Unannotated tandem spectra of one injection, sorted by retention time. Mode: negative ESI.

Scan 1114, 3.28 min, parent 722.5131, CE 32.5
[59.012, 104]
[61.987, 37]
[78.957, 169]
[140.011, 162]
[196.038, 91]
[205.195, 25]
[239.238, 62]
[240.241, 24]
[259.243, 101]
[260.246, 80]
[303.233, 1000]
[304.236, 939]
[418.273, 51]
[419.277, 31]
[436.283, 110]
[437.287, 98]

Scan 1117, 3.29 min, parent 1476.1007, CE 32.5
[140.011, 27]
[196.037, 20]
[255.233, 335]
[281.248, 1000]
[452.277, 38]
[716.524, 157]

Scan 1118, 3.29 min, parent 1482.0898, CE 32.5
[191.911, 61]
[259.242, 86]
[281.248, 120]
[303.233, 1000]
[326.973, 63]
[436.281, 146]
[605.154, 64]
[722.513, 240]
[804.258, 92]
[1068.451, 83]
[1071.855, 80]
[1136.608, 78]

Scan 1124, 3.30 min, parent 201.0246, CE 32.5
[59.012, 1000]
[87.007, 73]
[113.059, 32]
[157.034, 63]
[201.024, 134]

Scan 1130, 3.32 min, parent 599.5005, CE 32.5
[59.012, 23]
[61.987, 1000]

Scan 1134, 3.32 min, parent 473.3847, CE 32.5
[54.892, 30]
[59.012, 98]
[86.000, 33]
[119.089, 37]
[163.145, 39]
[219.087, 528]
[277.013, 47]
[347.323, 44]
[387.275, 331]
[457.354, 422]
[473.386, 1000]

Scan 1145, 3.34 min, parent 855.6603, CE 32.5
[61.987, 49]
[72.937, 46]
[73.966, 47]
[78.957, 1000]
[168.042, 706]
[171.945, 60]
[259.243, 116]
[303.233, 811]
[304.236, 675]
[305.246, 57]
[331.265, 122]
[332.267, 116]
[494.357, 68]
[495.362, 126]
[781.621, 581]

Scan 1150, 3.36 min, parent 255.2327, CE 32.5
[91.568, 23]
[255.233, 1000]

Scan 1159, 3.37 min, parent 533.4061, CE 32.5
[59.012, 1000]
[219.088, 118]
[387.275, 75]
[457.355, 133]
[473.386, 530]

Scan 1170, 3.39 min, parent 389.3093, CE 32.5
[59.012, 1000]
[91.563, 22]
[91.569, 58]

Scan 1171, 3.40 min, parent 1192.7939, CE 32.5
[85.028, 124]
[89.023, 897]
[93.128, 132]
[97.028, 207]
[101.023, 1000]
[113.023, 392]
[119.034, 415]
[133.147, 140]
[143.034, 513]
[161.044, 561]
[165.937, 125]
[179.055, 822]
[182.177, 130]
[186.159, 123]
[221.066, 533]
[229.908, 126]
[390.378, 152]
[646.614, 332]
[808.668, 330]
[818.882, 147]
[830.744, 163]
[1087.237, 142]
[1132.766, 269]

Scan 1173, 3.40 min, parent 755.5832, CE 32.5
[59.012, 1000]
[209.117, 22]

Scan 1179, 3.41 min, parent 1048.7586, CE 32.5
[78.957, 300]
[87.885, 43]
[89.078, 39]
[152.995, 313]
[283.264, 1000]
[303.234, 130]
[304.037, 43]
[419.253, 226]
[422.151, 48]
[437.269, 138]
[453.778, 49]
[723.495, 83]

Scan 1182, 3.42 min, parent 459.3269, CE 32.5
[51.037, 44]
[51.903, 22]
[59.012, 28]
[150.125, 28]
[209.827, 26]
[459.327, 1000]

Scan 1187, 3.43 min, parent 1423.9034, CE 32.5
[100.039, 206]
[101.023, 500]
[113.023, 919]
[119.034, 218]
[161.045, 724]
[179.054, 273]
[217.197, 196]
[220.083, 242]
[231.970, 216]
[281.248, 244]
[302.925, 261]
[351.134, 220]
[399.491, 248]
[654.173, 286]
[836.697, 298]
[839.489, 236]
[938.525, 238]
[938.735, 222]
[1351.157, 261]
[1363.891, 1000]

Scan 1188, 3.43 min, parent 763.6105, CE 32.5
[57.033, 63]
[59.012, 211]
[78.957, 73]
[125.096, 1000]
[127.070, 68]
[187.096, 206]
[255.233, 278]
[261.134, 112]
[281.249, 292]
[367.139, 77]
[663.005, 78]

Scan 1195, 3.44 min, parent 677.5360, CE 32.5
[59.012, 1000]

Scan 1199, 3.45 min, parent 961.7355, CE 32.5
[255.233, 752]
[281.246, 983]
[303.234, 1000]
[304.238, 683]
[449.722, 691]
[591.417, 648]
[726.726, 633]
[878.527, 768]

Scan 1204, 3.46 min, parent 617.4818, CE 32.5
[65.010, 73]
[71.044, 83]
[85.002, 77]
[126.037, 99]
[357.406, 97]
[363.185, 1000]
[531.373, 764]
[601.452, 938]

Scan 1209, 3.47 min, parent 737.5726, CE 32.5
[59.012, 1000]

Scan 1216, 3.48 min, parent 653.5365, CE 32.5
[59.012, 1000]
[593.571, 31]

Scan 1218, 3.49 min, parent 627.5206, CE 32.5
[59.012, 1000]
[61.987, 334]

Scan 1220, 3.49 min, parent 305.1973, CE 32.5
[59.012, 239]
[129.140, 37]
[141.015, 183]
[163.078, 40]
[219.087, 1000]
[219.109, 38]
[289.166, 561]
[305.198, 899]

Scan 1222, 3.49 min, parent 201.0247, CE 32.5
[59.012, 1000]
[87.007, 85]
[157.034, 102]
[159.014, 32]
[201.025, 222]

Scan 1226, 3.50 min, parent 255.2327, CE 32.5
[91.565, 22]
[255.233, 1000]

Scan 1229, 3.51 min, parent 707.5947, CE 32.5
[59.012, 226]
[60.016, 23]
[61.987, 1000]
[237.222, 38]
[263.237, 21]
[390.373, 66]
[391.378, 68]
[647.616, 87]

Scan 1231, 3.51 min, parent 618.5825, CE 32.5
[97.998, 174]
[235.206, 196]
[261.223, 185]
[314.078, 184]
[321.852, 174]
[362.342, 499]
[363.185, 374]
[364.185, 496]
[364.361, 931]
[390.373, 434]
[457.702, 170]
[519.532, 181]
[532.374, 697]
[570.557, 304]
[602.454, 1000]
[618.590, 406]

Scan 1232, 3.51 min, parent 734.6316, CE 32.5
[61.987, 27]
[85.035, 22]
[89.023, 1000]
[119.948, 24]
[159.958, 26]
[281.034, 29]
[436.898, 34]
[459.724, 27]
[721.127, 34]

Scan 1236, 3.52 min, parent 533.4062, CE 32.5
[59.012, 1000]
[127.060, 23]
[215.009, 32]
[219.087, 170]
[274.080, 27]
[387.275, 99]
[457.351, 125]
[473.385, 579]
[481.040, 29]

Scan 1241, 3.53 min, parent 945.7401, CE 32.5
[81.022, 755]
[117.838, 759]
[191.963, 1000]
[255.233, 990]
[271.101, 829]
[311.354, 999]
[646.274, 959]

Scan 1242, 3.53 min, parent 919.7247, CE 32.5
[78.957, 964]
[160.072, 730]
[161.120, 693]
[269.186, 762]
[588.961, 1000]
[612.496, 751]
[685.955, 973]
[895.702, 836]

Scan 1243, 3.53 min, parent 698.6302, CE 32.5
[59.012, 431]
[61.987, 557]
[68.072, 292]
[71.055, 280]
[79.084, 346]
[81.950, 267]
[221.005, 372]
[267.232, 632]
[306.073, 353]
[321.782, 362]
[339.327, 474]
[354.401, 472]
[380.354, 648]
[382.370, 816]
[392.678, 369]
[394.369, 840]
[410.853, 352]
[638.609, 1000]

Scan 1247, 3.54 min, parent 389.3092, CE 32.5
[59.012, 1000]

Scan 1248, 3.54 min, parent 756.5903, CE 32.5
[59.012, 652]
[95.038, 332]
[127.057, 335]
[281.249, 1000]

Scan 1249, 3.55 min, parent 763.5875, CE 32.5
[59.012, 1000]
[106.985, 39]
[135.919, 42]
[141.016, 52]
[357.812, 48]
[427.747, 53]
[607.611, 57]
[618.837, 53]

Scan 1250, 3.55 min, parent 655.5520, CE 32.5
[59.012, 1000]
[61.987, 233]
[286.277, 21]
[426.143, 24]
[646.783, 25]

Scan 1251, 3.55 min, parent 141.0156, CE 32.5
[59.012, 1000]
[91.568, 28]

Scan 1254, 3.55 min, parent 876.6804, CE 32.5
[61.987, 601]
[78.957, 1000]
[80.962, 44]
[122.984, 47]
[168.042, 798]
[169.045, 94]
[170.047, 45]
[255.233, 85]
[799.667, 38]
[800.683, 23]
[801.682, 77]
[802.686, 527]

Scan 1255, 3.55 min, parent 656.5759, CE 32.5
[59.012, 1000]
[60.016, 61]
[61.987, 69]
[218.819, 63]
[237.950, 61]
[583.295, 66]

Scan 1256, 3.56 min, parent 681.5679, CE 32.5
[59.012, 1000]
[60.016, 32]
[237.222, 89]
[238.225, 52]
[263.238, 48]
[264.242, 39]
[321.316, 48]
[322.320, 55]
[338.343, 41]
[339.352, 33]
[340.332, 28]
[364.359, 139]
[365.362, 202]
[393.393, 25]
[591.592, 25]
[621.602, 190]

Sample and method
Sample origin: Homo sapiens
MS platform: Thermo Q Exactive Orbitrap
Run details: material: whole blood; method: reversed-phase C18, negative mode; extract: methanol; clinical group: healthy control; chromatography: Reversed phase; Phenomenex Kinetex C18 (30 x 2.1mm,1.7um); sample source: Whole blood
Dataset: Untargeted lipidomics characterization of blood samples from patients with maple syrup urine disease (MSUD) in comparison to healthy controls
